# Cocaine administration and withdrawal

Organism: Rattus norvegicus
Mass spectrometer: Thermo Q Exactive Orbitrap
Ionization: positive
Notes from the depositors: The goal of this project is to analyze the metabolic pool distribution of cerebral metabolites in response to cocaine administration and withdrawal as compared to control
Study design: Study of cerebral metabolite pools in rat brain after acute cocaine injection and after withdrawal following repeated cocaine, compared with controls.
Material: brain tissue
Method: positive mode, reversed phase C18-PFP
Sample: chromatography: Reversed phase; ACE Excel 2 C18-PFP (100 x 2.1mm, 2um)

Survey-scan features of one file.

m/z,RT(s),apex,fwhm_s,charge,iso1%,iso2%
688.8,328,3.2e4,6,-,-,-
278.2,328,2.8e4,3,-,-,-
335.3,328,2.6e4,4,-,-,-
478.3,328,1.0e5,2,1,50,-
377.4,328,4.5e4,2,-,-,-
580.6,328,3.3e4,5,-,-,-
584.1,328,2.9e4,9,-,-,-
619.5,328,2.7e4,13,-,-,-
265.2,328,2.6e4,10,-,-,-
882.0,328,2.6e4,10,-,-,-
513.6,328,2.5e4,2,-,-,-
605.5,329,9.7e4,2,-,-,-
543.4,329,5.0e4,5,-,-,-
268.5,329,3.5e4,10,-,-,-
593.3,329,2.5e4,9,-,-,-
589.4,329,2.4e4,18,-,-,-
607.5,329,8.1e4,3,-,-,-
569.2,329,7.6e4,2,1,55,-
289.9,329,6.4e4,2,-,-,-
566.1,329,5.8e4,2,1,40,28
511.6,329,3.9e4,3,-,-,-
533.9,329,3.7e4,3,-,-,-
574.4,329,3.0e4,3,-,-,-
622.3,329,2.5e4,2,-,-,-
282.2,330,8.4e4,2,-,-,-
606.3,330,8.1e4,3,-,-,-
563.4,330,4.9e4,4,-,-,-
273.1,330,4.8e4,2,-,-,-
573.4,330,4.0e4,4,-,-,-
469.5,330,3.7e4,5,-,-,-
614.4,330,3.6e4,10,-,-,-
620.5,330,3.2e4,3,-,-,-
579.4,330,3.0e4,5,-,-,-
375.4,330,8.6e4,2,-,-,-
517.2,330,2.8e4,6,-,-,-
353.4,330,2.4e4,5,-,-,-
164.3,330,4.0e4,4,-,-,-
526.4,330,3.9e4,4,-,-,-
550.3,330,3.0e4,8,-,-,-
299.2,330,2.8e4,4,-,-,-
